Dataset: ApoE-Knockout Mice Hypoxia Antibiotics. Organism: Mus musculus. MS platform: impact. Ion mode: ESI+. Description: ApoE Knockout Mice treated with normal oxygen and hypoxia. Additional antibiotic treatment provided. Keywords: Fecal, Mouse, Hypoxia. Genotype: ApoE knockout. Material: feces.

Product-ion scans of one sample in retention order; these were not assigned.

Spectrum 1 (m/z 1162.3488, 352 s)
mz=86.100 int=10
mz=124.996 int=7
mz=138.045 int=8
mz=146.982 int=28
mz=164.994 int=12
mz=184.073 int=100
mz=185.079 int=15
mz=186.076 int=8
mz=270.966 int=10
mz=577.515 int=23
mz=578.524 int=10
mz=597.480 int=8
mz=599.502 int=17
mz=600.505 int=10
mz=601.513 int=8
mz=723.427 int=8
mz=723.492 int=29
mz=724.321 int=12
mz=725.480 int=8
mz=760.394 int=8
mz=760.585 int=12
mz=761.591 int=12
mz=769.563 int=14
mz=774.580 int=8
mz=780.556 int=22
mz=781.560 int=15
mz=782.564 int=77
mz=783.563 int=38
mz=784.581 int=27
mz=784.645 int=7
mz=785.581 int=9
mz=785.629 int=8
mz=787.611 int=7
mz=806.557 int=10
mz=807.560 int=13
mz=809.565 int=9

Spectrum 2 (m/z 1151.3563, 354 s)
mz=86.098 int=6
mz=146.981 int=13
mz=147.977 int=6
mz=184.045 int=11
mz=184.074 int=100
mz=185.069 int=6
mz=186.077 int=4
mz=198.087 int=5
mz=204.092 int=10
mz=468.255 int=5
mz=500.304 int=4
mz=563.495 int=5
mz=578.537 int=8
mz=599.454 int=6
mz=599.504 int=6
mz=600.518 int=6
mz=601.541 int=5
mz=698.498 int=5
mz=723.496 int=12
mz=724.423 int=5
mz=746.572 int=6
mz=747.504 int=8
mz=749.510 int=5
mz=751.516 int=5
mz=754.543 int=5
mz=760.517 int=8
mz=760.591 int=16
mz=761.593 int=11
mz=768.547 int=8
mz=770.562 int=7
mz=782.567 int=29
mz=783.479 int=5
mz=783.565 int=26
mz=784.567 int=7
mz=806.585 int=5
mz=808.568 int=5

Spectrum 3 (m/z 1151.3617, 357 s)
mz=86.097 int=7
mz=98.986 int=6
mz=118.085 int=8
mz=124.999 int=8
mz=146.982 int=41
mz=184.073 int=100
mz=198.083 int=7
mz=205.085 int=6
mz=243.145 int=6
mz=243.198 int=6
mz=274.066 int=7
mz=390.082 int=7
mz=450.293 int=7
mz=482.369 int=6
mz=599.468 int=16
mz=599.502 int=18
mz=650.613 int=6
mz=722.483 int=7
mz=723.497 int=19
mz=724.499 int=16
mz=748.487 int=7
mz=748.563 int=8
mz=756.549 int=9
mz=760.430 int=8
mz=760.582 int=20
mz=761.593 int=20
mz=768.562 int=10
mz=780.553 int=9
mz=781.546 int=8
mz=782.441 int=10
mz=782.566 int=57
mz=783.566 int=32
mz=784.558 int=10
mz=794.552 int=8
mz=808.586 int=7
mz=933.610 int=8

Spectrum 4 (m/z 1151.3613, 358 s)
mz=86.087 int=8
mz=146.980 int=32
mz=147.002 int=10
mz=164.994 int=12
mz=184.074 int=100
mz=185.079 int=20
mz=186.052 int=8
mz=204.091 int=8
mz=206.054 int=7
mz=229.141 int=9
mz=247.233 int=12
mz=253.266 int=9
mz=495.184 int=8
mz=573.479 int=10
mz=599.454 int=8
mz=599.500 int=23
mz=600.449 int=8
mz=600.497 int=9
mz=608.592 int=10
mz=684.652 int=7
mz=709.480 int=12
mz=723.491 int=34
mz=724.504 int=8
mz=755.542 int=11
mz=756.546 int=10
mz=757.561 int=13
mz=758.577 int=10
mz=760.585 int=20
mz=761.592 int=15
mz=768.551 int=21
mz=780.553 int=14
mz=781.584 int=9
mz=782.569 int=55
mz=783.566 int=29
mz=784.569 int=17
mz=806.572 int=9

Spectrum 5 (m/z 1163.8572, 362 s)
mz=146.983 int=32
mz=167.109 int=7
mz=184.073 int=100
mz=185.069 int=12
mz=204.087 int=6
mz=478.336 int=7
mz=538.348 int=7
mz=563.115 int=7
mz=578.514 int=7
mz=599.503 int=15
mz=599.582 int=7
mz=600.504 int=12
mz=723.499 int=18
mz=724.483 int=16
mz=735.483 int=7
mz=737.479 int=7
mz=758.534 int=8
mz=760.573 int=9
mz=761.599 int=11
mz=768.546 int=14
mz=774.599 int=8
mz=780.570 int=11
mz=781.508 int=7
mz=782.568 int=96
mz=783.464 int=10
mz=783.567 int=27
mz=784.569 int=26
mz=785.580 int=7
mz=786.586 int=9
mz=787.580 int=9
mz=789.469 int=6
mz=789.586 int=7
mz=794.562 int=7
mz=807.573 int=8
mz=808.589 int=13
mz=809.587 int=7

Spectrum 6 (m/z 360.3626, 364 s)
mz=91.055 int=71
mz=92.059 int=14
mz=119.086 int=12
mz=184.199 int=6
mz=268.223 int=6
mz=268.299 int=100
mz=269.298 int=16
mz=270.306 int=5
mz=360.361 int=85

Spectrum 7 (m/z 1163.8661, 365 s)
mz=88.105 int=8
mz=138.046 int=8
mz=146.981 int=70
mz=148.979 int=7
mz=151.150 int=7
mz=163.135 int=6
mz=164.997 int=10
mz=184.074 int=100
mz=185.089 int=6
mz=186.078 int=14
mz=198.093 int=7
mz=204.085 int=10
mz=318.176 int=9
mz=331.143 int=6
mz=455.298 int=7
mz=536.335 int=7
mz=599.509 int=28
mz=624.515 int=7
mz=627.543 int=8
mz=723.489 int=23
mz=724.499 int=7
mz=746.585 int=8
mz=757.539 int=6
mz=760.580 int=11
mz=761.583 int=7
mz=768.552 int=11
mz=769.542 int=11
mz=780.551 int=8
mz=781.539 int=9
mz=782.561 int=72
mz=783.566 int=33
mz=784.572 int=14
mz=786.591 int=7
mz=796.583 int=10
mz=808.572 int=23
mz=810.593 int=6

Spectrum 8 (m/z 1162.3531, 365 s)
mz=86.098 int=8
mz=125.000 int=26
mz=146.981 int=28
mz=149.135 int=8
mz=184.073 int=100
mz=185.078 int=14
mz=198.088 int=19
mz=206.057 int=7
mz=366.101 int=7
mz=599.495 int=15
mz=600.505 int=20
mz=627.519 int=7
mz=721.460 int=7
mz=721.506 int=9
mz=723.431 int=8
mz=723.497 int=27
mz=724.507 int=17
mz=725.502 int=9
mz=760.594 int=13
mz=761.588 int=19
mz=768.552 int=8
mz=780.557 int=10
mz=782.460 int=9
mz=782.564 int=95
mz=783.570 int=28
mz=784.577 int=26
mz=785.534 int=7
mz=786.603 int=12
mz=794.560 int=8
mz=797.581 int=7
mz=798.643 int=7
mz=806.558 int=16
mz=807.557 int=9
mz=808.577 int=18
mz=809.593 int=7
mz=1149.933 int=8

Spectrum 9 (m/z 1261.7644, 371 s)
mz=126.053 int=5
mz=138.055 int=6
mz=144.063 int=10
mz=168.066 int=6
mz=186.076 int=42
mz=187.080 int=7
mz=204.086 int=87
mz=205.088 int=9
mz=366.138 int=100
mz=367.143 int=19
mz=368.142 int=6
mz=554.517 int=5
mz=572.517 int=6
mz=783.563 int=4

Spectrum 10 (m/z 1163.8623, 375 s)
mz=83.087 int=8
mz=146.982 int=19
mz=184.073 int=100
mz=185.079 int=10
mz=245.024 int=6
mz=373.245 int=6
mz=458.298 int=5
mz=500.294 int=5
mz=577.519 int=16
mz=586.499 int=5
mz=597.487 int=5
mz=598.494 int=7
mz=599.502 int=15
mz=723.336 int=6
mz=723.498 int=21
mz=724.497 int=8
mz=749.483 int=6
mz=756.560 int=6
mz=760.592 int=12
mz=761.588 int=7
mz=762.582 int=6
mz=774.586 int=7
mz=780.556 int=8
mz=782.570 int=47
mz=783.570 int=24
mz=784.585 int=10
mz=786.598 int=6
mz=787.604 int=6
mz=795.571 int=5
mz=806.567 int=5
mz=807.549 int=14
mz=807.589 int=10
mz=808.570 int=10
mz=810.602 int=7
mz=971.448 int=5
mz=1108.573 int=5

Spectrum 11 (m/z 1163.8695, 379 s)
mz=83.085 int=7
mz=86.099 int=14
mz=125.002 int=5
mz=146.981 int=29
mz=164.991 int=8
mz=184.073 int=100
mz=185.074 int=14
mz=204.087 int=9
mz=504.336 int=5
mz=577.528 int=6
mz=599.504 int=13
mz=600.504 int=6
mz=601.521 int=6
mz=623.496 int=5
mz=664.626 int=6
mz=723.496 int=16
mz=724.501 int=16
mz=747.489 int=7
mz=749.631 int=6
mz=756.541 int=7
mz=760.588 int=13
mz=761.599 int=7
mz=762.600 int=8
mz=768.548 int=12
mz=780.531 int=9
mz=781.504 int=5
mz=782.451 int=5
mz=782.570 int=55
mz=783.572 int=25
mz=784.576 int=18
mz=787.626 int=6
mz=806.565 int=11
mz=807.566 int=6
mz=809.561 int=6
mz=810.604 int=7
mz=811.595 int=8

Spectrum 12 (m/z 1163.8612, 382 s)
mz=86.095 int=6
mz=87.100 int=6
mz=109.101 int=7
mz=146.980 int=27
mz=184.074 int=100
mz=198.087 int=6
mz=339.287 int=5
mz=539.979 int=5
mz=573.420 int=6
mz=575.494 int=8
mz=578.528 int=6
mz=599.496 int=19
mz=600.496 int=7
mz=601.502 int=6
mz=604.530 int=5
mz=720.537 int=5
mz=723.491 int=22
mz=724.482 int=9
mz=735.484 int=7
mz=760.590 int=11
mz=761.604 int=12
mz=768.426 int=6
mz=768.495 int=6
mz=775.611 int=5
mz=780.543 int=18
mz=780.641 int=6
mz=782.565 int=50
mz=783.568 int=31
mz=784.568 int=9
mz=785.571 int=8
mz=794.572 int=6
mz=806.566 int=5
mz=807.557 int=11
mz=808.585 int=5
mz=810.598 int=6
mz=845.595 int=5

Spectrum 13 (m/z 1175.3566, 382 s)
mz=86.098 int=12
mz=114.067 int=8
mz=146.981 int=35
mz=184.072 int=100
mz=185.078 int=7
mz=198.089 int=7
mz=499.407 int=7
mz=524.379 int=7
mz=577.527 int=8
mz=578.505 int=8
mz=599.482 int=9
mz=599.511 int=16
mz=600.500 int=8
mz=623.501 int=8
mz=723.493 int=13
mz=724.498 int=8
mz=736.486 int=6
mz=738.577 int=6
mz=748.492 int=7
mz=760.584 int=12
mz=761.596 int=8
mz=768.528 int=7
mz=768.566 int=8
mz=780.549 int=10
mz=782.565 int=47
mz=783.516 int=10
mz=783.573 int=49
mz=784.552 int=7
mz=784.588 int=10
mz=794.547 int=9
mz=795.560 int=7
mz=806.570 int=22
mz=807.572 int=11
mz=808.586 int=13
mz=809.680 int=9
mz=833.562 int=6

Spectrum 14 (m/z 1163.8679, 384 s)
mz=86.092 int=7
mz=146.981 int=27
mz=164.991 int=8
mz=184.073 int=100
mz=185.078 int=6
mz=186.077 int=4
mz=198.087 int=6
mz=577.527 int=4
mz=585.475 int=4
mz=599.499 int=4
mz=623.514 int=4
mz=682.647 int=4
mz=721.479 int=4
mz=723.493 int=13
mz=724.494 int=7
mz=725.499 int=5
mz=726.515 int=4
mz=749.506 int=5
mz=758.575 int=5
mz=760.581 int=10
mz=761.595 int=10
mz=768.540 int=6
mz=769.556 int=7
mz=774.590 int=5
mz=780.556 int=9
mz=781.573 int=4
mz=782.568 int=46
mz=783.572 int=27
mz=784.505 int=6
mz=784.578 int=9
mz=786.604 int=6
mz=794.580 int=4
mz=806.567 int=7
mz=808.593 int=5

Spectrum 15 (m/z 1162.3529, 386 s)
mz=146.983 int=16
mz=184.073 int=100
mz=185.075 int=8
mz=577.522 int=4
mz=599.499 int=10
mz=600.503 int=7
mz=723.495 int=11
mz=724.473 int=5
mz=724.509 int=5
mz=747.499 int=6
mz=756.554 int=5
mz=760.576 int=5
mz=761.596 int=7
mz=762.585 int=7
mz=773.595 int=5
mz=782.565 int=45
mz=783.570 int=13
mz=784.580 int=9
mz=785.589 int=5
mz=786.605 int=5
mz=806.575 int=6
mz=808.583 int=5

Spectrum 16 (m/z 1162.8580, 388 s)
mz=97.101 int=6
mz=146.980 int=12
mz=184.073 int=100
mz=185.077 int=14
mz=198.086 int=13
mz=297.182 int=4
mz=577.519 int=7
mz=578.540 int=4
mz=599.500 int=17
mz=600.509 int=6
mz=623.498 int=6
mz=626.525 int=5
mz=723.491 int=25
mz=724.504 int=7
mz=725.512 int=7
mz=735.492 int=5
mz=749.520 int=4
mz=760.579 int=21
mz=761.602 int=9
mz=780.544 int=8
mz=781.554 int=5
mz=782.567 int=53
mz=783.570 int=25
mz=784.575 int=14
mz=785.576 int=5
mz=799.606 int=5
mz=806.569 int=7

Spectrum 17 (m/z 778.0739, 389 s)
mz=86.096 int=4
mz=146.982 int=39
mz=164.992 int=5
mz=184.073 int=100
mz=185.076 int=11
mz=186.078 int=4
mz=577.516 int=12
mz=597.480 int=5
mz=599.500 int=17
mz=721.468 int=4
mz=723.491 int=13

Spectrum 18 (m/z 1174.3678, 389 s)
mz=86.099 int=9
mz=146.980 int=35
mz=164.992 int=7
mz=184.074 int=100
mz=198.095 int=7
mz=256.075 int=8
mz=441.250 int=9
mz=599.487 int=21
mz=600.513 int=18
mz=607.448 int=7
mz=624.496 int=9
mz=626.541 int=9
mz=721.455 int=8
mz=723.492 int=15
mz=724.500 int=17
mz=747.496 int=11
mz=751.531 int=9
mz=756.546 int=8
mz=760.600 int=9
mz=764.560 int=8
mz=774.591 int=11
mz=781.550 int=10
mz=782.564 int=62
mz=783.568 int=38
mz=784.573 int=17
mz=785.608 int=15
mz=786.570 int=8
mz=794.579 int=7
mz=795.591 int=17
mz=796.539 int=9
mz=806.558 int=25
mz=807.560 int=14
mz=808.583 int=20
mz=809.606 int=9
mz=810.592 int=15
mz=832.580 int=12

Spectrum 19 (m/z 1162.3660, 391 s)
mz=86.097 int=8
mz=98.978 int=4
mz=146.984 int=24
mz=184.073 int=100
mz=185.077 int=9
mz=198.083 int=8
mz=577.518 int=8
mz=599.502 int=21
mz=625.518 int=7
mz=723.493 int=28
mz=724.506 int=17
mz=725.510 int=7
mz=756.549 int=4
mz=760.583 int=22
mz=761.530 int=6
mz=761.584 int=7
mz=768.550 int=4
mz=769.575 int=5
mz=774.603 int=7
mz=782.474 int=4
mz=782.566 int=58
mz=783.423 int=4
mz=783.569 int=38
mz=784.567 int=9
mz=785.584 int=5
mz=806.579 int=7
mz=807.582 int=5
mz=809.560 int=5

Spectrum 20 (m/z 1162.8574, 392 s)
mz=86.096 int=6
mz=125.000 int=9
mz=137.130 int=5
mz=146.981 int=31
mz=155.065 int=5
mz=164.992 int=5
mz=184.074 int=100
mz=185.076 int=12
mz=198.084 int=9
mz=564.496 int=5
mz=577.512 int=8
mz=597.476 int=8
mz=599.497 int=14
mz=600.504 int=14
mz=625.514 int=8
mz=721.483 int=8
mz=723.496 int=27
mz=724.497 int=6
mz=748.490 int=5
mz=756.550 int=8
mz=760.463 int=5
mz=760.582 int=15
mz=761.592 int=14
mz=768.548 int=5
mz=772.589 int=5
mz=782.563 int=70
mz=783.486 int=5
mz=783.572 int=36
mz=783.732 int=5
mz=784.577 int=15
mz=785.586 int=6
mz=786.587 int=6
mz=788.616 int=6
mz=806.571 int=11
mz=807.583 int=7
mz=808.576 int=9

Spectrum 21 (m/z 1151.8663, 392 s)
mz=146.981 int=14
mz=164.995 int=4
mz=184.074 int=100
mz=185.078 int=4
mz=186.072 int=4
mz=577.521 int=5
mz=578.512 int=5
mz=599.505 int=7
mz=600.504 int=5
mz=723.489 int=12
mz=724.489 int=6
mz=757.559 int=6
mz=760.578 int=14
mz=761.594 int=7
mz=782.563 int=21
mz=783.569 int=13

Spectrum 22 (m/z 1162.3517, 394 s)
mz=86.083 int=5
mz=86.096 int=7
mz=104.111 int=5
mz=124.998 int=8
mz=146.982 int=25
mz=164.982 int=5
mz=184.074 int=100
mz=185.069 int=8
mz=270.976 int=4
mz=526.329 int=7
mz=577.517 int=5
mz=578.527 int=11
mz=599.499 int=21
mz=723.362 int=4
mz=723.496 int=22
mz=724.501 int=16
mz=725.511 int=8
mz=749.503 int=7
mz=756.546 int=4
mz=760.582 int=15
mz=761.586 int=5
mz=762.595 int=5
mz=772.589 int=5
mz=780.554 int=5
mz=782.419 int=5
mz=782.565 int=73
mz=783.492 int=5
mz=783.568 int=26
mz=784.568 int=6
mz=785.573 int=4
mz=806.570 int=11
mz=807.543 int=6
mz=808.590 int=6
mz=809.573 int=5
mz=811.616 int=4

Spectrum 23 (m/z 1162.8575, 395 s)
mz=146.981 int=14
mz=164.994 int=8
mz=184.074 int=100
mz=185.074 int=9
mz=198.085 int=7
mz=578.515 int=4
mz=599.500 int=23
mz=600.509 int=6
mz=723.490 int=19
mz=724.502 int=7
mz=756.546 int=7
mz=760.576 int=9
mz=782.569 int=38
mz=783.570 int=17
mz=784.461 int=4
mz=784.572 int=19
mz=785.583 int=10
mz=806.567 int=6
mz=807.576 int=9
mz=808.570 int=4

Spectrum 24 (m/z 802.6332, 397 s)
mz=86.098 int=4
mz=146.981 int=10
mz=184.073 int=100
mz=185.078 int=11
mz=623.498 int=11
mz=747.495 int=8

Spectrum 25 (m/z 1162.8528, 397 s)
mz=86.101 int=5
mz=146.982 int=30
mz=184.074 int=100
mz=198.091 int=7
mz=478.340 int=5
mz=577.519 int=11
mz=578.510 int=5
mz=579.527 int=5
mz=599.438 int=5
mz=599.503 int=12
mz=600.506 int=9
mz=623.502 int=5
mz=625.513 int=5
mz=626.590 int=5
mz=627.518 int=5
mz=723.490 int=23
mz=724.499 int=10
mz=725.505 int=5
mz=747.465 int=6
mz=749.514 int=4
mz=760.577 int=15
mz=761.593 int=8
mz=762.594 int=4
mz=782.407 int=4
mz=782.566 int=53
mz=783.569 int=20
mz=784.578 int=10
mz=787.610 int=4
mz=796.596 int=4
mz=806.565 int=5
mz=808.576 int=7
mz=810.585 int=7

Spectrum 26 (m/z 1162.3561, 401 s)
mz=86.097 int=7
mz=146.982 int=21
mz=164.991 int=5
mz=184.074 int=100
mz=185.075 int=6
mz=198.089 int=5
mz=577.515 int=5
mz=599.501 int=13
mz=600.510 int=6
mz=625.511 int=4
mz=723.496 int=19
mz=724.499 int=14
mz=756.545 int=4
mz=760.580 int=13
mz=761.590 int=9
mz=775.594 int=5
mz=782.567 int=77
mz=783.574 int=24
mz=784.575 int=13
mz=785.575 int=7
mz=786.604 int=8
mz=806.562 int=7
mz=808.583 int=6
mz=809.573 int=4
mz=810.611 int=5

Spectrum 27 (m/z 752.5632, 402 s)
mz=86.101 int=5
mz=93.066 int=5
mz=97.099 int=6
mz=98.069 int=6
mz=124.998 int=5
mz=133.105 int=12
mz=146.981 int=43
mz=159.119 int=6
mz=164.000 int=5
mz=164.992 int=21
mz=165.089 int=5
mz=165.166 int=7
mz=176.153 int=5
mz=183.224 int=5
mz=184.074 int=100
mz=185.076 int=24
mz=186.074 int=11
mz=229.195 int=5
mz=239.240 int=5
mz=315.181 int=6
mz=337.251 int=5
mz=351.228 int=5
mz=361.272 int=13
mz=423.270 int=5
mz=441.240 int=9
mz=549.453 int=8
mz=551.445 int=5
mz=551.503 int=15
mz=571.455 int=8
mz=573.487 int=16
mz=667.442 int=5
mz=695.459 int=5
mz=697.474 int=19
mz=698.477 int=5
mz=709.349 int=5
mz=749.577 int=7

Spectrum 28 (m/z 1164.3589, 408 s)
mz=86.096 int=9
mz=146.982 int=23
mz=164.992 int=4
mz=184.074 int=100
mz=185.078 int=9
mz=467.254 int=5
mz=577.514 int=6
mz=599.504 int=17
mz=600.498 int=4
mz=723.496 int=17
mz=724.505 int=8
mz=760.587 int=14
mz=782.446 int=5
mz=782.568 int=56
mz=783.571 int=25
mz=784.580 int=9
mz=786.599 int=5
mz=788.669 int=4
mz=809.587 int=4
mz=810.598 int=9

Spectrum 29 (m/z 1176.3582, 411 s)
mz=146.903 int=6
mz=146.980 int=33
mz=164.992 int=5
mz=184.074 int=100
mz=185.079 int=14
mz=467.247 int=6
mz=577.508 int=5
mz=599.504 int=9
mz=600.510 int=7
mz=602.461 int=5
mz=603.576 int=5
mz=625.507 int=7
mz=723.401 int=7
mz=723.494 int=17
mz=724.455 int=5
mz=724.494 int=7
mz=748.491 int=5
mz=749.146 int=5
mz=749.503 int=7
mz=750.496 int=7
mz=760.592 int=12
mz=761.601 int=6
mz=779.985 int=6
mz=782.565 int=34
mz=782.736 int=7
mz=783.526 int=8
mz=783.568 int=15
mz=784.550 int=11
mz=785.577 int=10
mz=786.597 int=15
mz=798.600 int=5
mz=808.586 int=7
mz=809.542 int=5
mz=809.585 int=9
mz=810.599 int=9
mz=832.582 int=12

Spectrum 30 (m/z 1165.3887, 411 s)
mz=86.099 int=7
mz=146.983 int=32
mz=184.073 int=100
mz=185.075 int=6
mz=578.514 int=4
mz=599.500 int=9
mz=600.506 int=4
mz=723.495 int=19
mz=724.499 int=11
mz=749.504 int=5
mz=756.552 int=8
mz=760.581 int=10
mz=761.573 int=6
mz=762.598 int=5
mz=782.567 int=68
mz=783.568 int=26
mz=784.576 int=12
mz=785.585 int=6
mz=786.597 int=7
mz=787.605 int=6
mz=808.583 int=9
mz=833.582 int=4

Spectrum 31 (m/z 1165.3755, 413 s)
mz=86.096 int=13
mz=146.981 int=28
mz=184.006 int=4
mz=184.073 int=100
mz=185.077 int=11
mz=198.093 int=4
mz=308.063 int=6
mz=467.252 int=4
mz=577.520 int=13
mz=578.490 int=5
mz=599.497 int=13
mz=600.502 int=10
mz=625.490 int=5
mz=625.523 int=7
mz=723.496 int=17
mz=724.491 int=17
mz=725.499 int=5
mz=731.525 int=4
mz=749.514 int=5
mz=760.582 int=25
mz=761.592 int=11
mz=780.552 int=4
mz=782.568 int=58
mz=783.571 int=48
mz=784.570 int=12
mz=785.569 int=10
mz=786.599 int=11
mz=788.612 int=7
mz=808.579 int=6
mz=809.591 int=11
mz=810.610 int=7

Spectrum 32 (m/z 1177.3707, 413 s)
mz=139.018 int=10
mz=146.981 int=35
mz=184.073 int=100
mz=188.002 int=8
mz=577.520 int=6
mz=578.538 int=8
mz=599.500 int=10
mz=600.462 int=7
mz=604.539 int=7
mz=625.503 int=8
mz=626.523 int=8
mz=692.579 int=9
mz=723.486 int=22
mz=724.493 int=9
mz=749.506 int=22
mz=760.594 int=18
mz=761.583 int=19
mz=773.494 int=9
mz=775.586 int=8
mz=782.567 int=49
mz=783.440 int=8
mz=783.564 int=30
mz=784.573 int=23
mz=785.578 int=13
mz=786.582 int=13
mz=806.500 int=7
mz=806.566 int=20
mz=808.560 int=18
mz=809.577 int=16
mz=810.587 int=24
mz=832.587 int=17
mz=833.546 int=6
mz=834.595 int=7
mz=835.622 int=6
mz=835.672 int=6
mz=943.638 int=8

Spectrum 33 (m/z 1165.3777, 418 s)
mz=86.099 int=4
mz=146.984 int=16
mz=184.073 int=100
mz=185.075 int=12
mz=186.078 int=5
mz=198.085 int=4
mz=577.519 int=14
mz=599.500 int=18
mz=600.508 int=4
mz=601.511 int=5
mz=625.505 int=5
mz=723.485 int=21
mz=724.401 int=4
mz=724.504 int=6
mz=760.586 int=19
mz=761.588 int=9
mz=782.566 int=40
mz=783.570 int=33
mz=784.578 int=10
mz=785.594 int=5
mz=786.602 int=7
mz=808.585 int=12
mz=809.580 int=6
mz=810.615 int=5

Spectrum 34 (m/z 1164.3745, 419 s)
mz=146.982 int=14
mz=164.994 int=5
mz=184.073 int=100
mz=577.520 int=7
mz=578.519 int=4
mz=599.498 int=14
mz=600.500 int=10
mz=723.493 int=35
mz=724.500 int=6
mz=760.586 int=13
mz=761.583 int=6
mz=782.565 int=52
mz=783.569 int=26
mz=784.566 int=11
mz=786.602 int=12
mz=806.561 int=4
mz=808.581 int=7
mz=809.596 int=6

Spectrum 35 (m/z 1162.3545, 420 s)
mz=146.981 int=23
mz=164.993 int=7
mz=184.073 int=100
mz=185.077 int=9
mz=198.091 int=5
mz=577.523 int=4
mz=599.503 int=16
mz=600.502 int=7
mz=723.497 int=30
mz=724.501 int=11
mz=756.554 int=6
mz=760.591 int=13
mz=761.590 int=10
mz=774.609 int=5
mz=782.564 int=59
mz=783.480 int=5
mz=783.566 int=36
mz=784.570 int=9
mz=786.519 int=6
mz=786.593 int=13
mz=808.578 int=12
mz=809.579 int=6

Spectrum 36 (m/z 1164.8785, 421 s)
mz=146.982 int=27
mz=164.994 int=4
mz=184.074 int=100
mz=198.095 int=4
mz=577.518 int=9
mz=599.498 int=13
mz=723.493 int=22
mz=724.490 int=5
mz=725.494 int=5
mz=760.584 int=12
mz=761.593 int=7
mz=782.471 int=6
mz=782.565 int=54
mz=783.475 int=5
mz=783.568 int=21
mz=784.576 int=9
mz=785.572 int=4
mz=786.591 int=5
mz=808.582 int=9

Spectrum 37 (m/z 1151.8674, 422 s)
mz=146.980 int=13
mz=184.074 int=100
mz=185.076 int=8
mz=599.505 int=8
mz=723.494 int=12
mz=724.498 int=5
mz=760.587 int=22
mz=761.590 int=15
mz=782.564 int=34
mz=783.570 int=17
mz=784.574 int=8

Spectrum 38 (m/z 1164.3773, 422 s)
mz=86.096 int=5
mz=104.103 int=5
mz=146.981 int=34
mz=183.966 int=4
mz=184.035 int=7
mz=184.073 int=100
mz=185.078 int=9
mz=496.364 int=5
mz=577.517 int=9
mz=578.503 int=5
mz=579.519 int=6
mz=599.500 int=16
mz=600.508 int=9
mz=723.494 int=46
mz=724.490 int=14
mz=725.507 int=5
mz=749.504 int=5
mz=760.584 int=12
mz=761.527 int=5
mz=761.596 int=10
mz=762.578 int=5
mz=782.462 int=5
mz=782.566 int=78
mz=783.570 int=34
mz=784.575 int=8
mz=786.603 int=7
mz=807.582 int=5
mz=808.586 int=9
mz=809.609 int=6

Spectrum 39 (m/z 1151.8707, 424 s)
mz=146.982 int=13
mz=184.073 int=100
mz=185.075 int=5
mz=599.503 int=7
mz=723.498 int=15
mz=724.496 int=8
mz=756.550 int=5
mz=760.583 int=15
mz=761.577 int=8
mz=782.568 int=30
mz=783.570 int=15

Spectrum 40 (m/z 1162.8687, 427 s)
mz=87.093 int=6
mz=125.007 int=5
mz=143.008 int=5
mz=146.981 int=17
mz=147.978 int=5
mz=164.995 int=7
mz=184.074 int=100
mz=185.075 int=19
mz=195.784 int=4
mz=478.332 int=7
mz=577.523 int=10
mz=595.230 int=5
mz=599.500 int=12
mz=600.499 int=5
mz=605.545 int=5
mz=723.495 int=24
mz=724.505 int=11
mz=725.502 int=13
mz=749.479 int=5
mz=756.567 int=7
mz=760.576 int=11
mz=761.591 int=8
mz=762.582 int=6
mz=775.557 int=4
mz=775.909 int=5
mz=782.406 int=6
mz=782.484 int=8
mz=782.566 int=59
mz=783.568 int=35
mz=784.570 int=12
mz=786.501 int=5
mz=808.568 int=6
mz=809.588 int=8
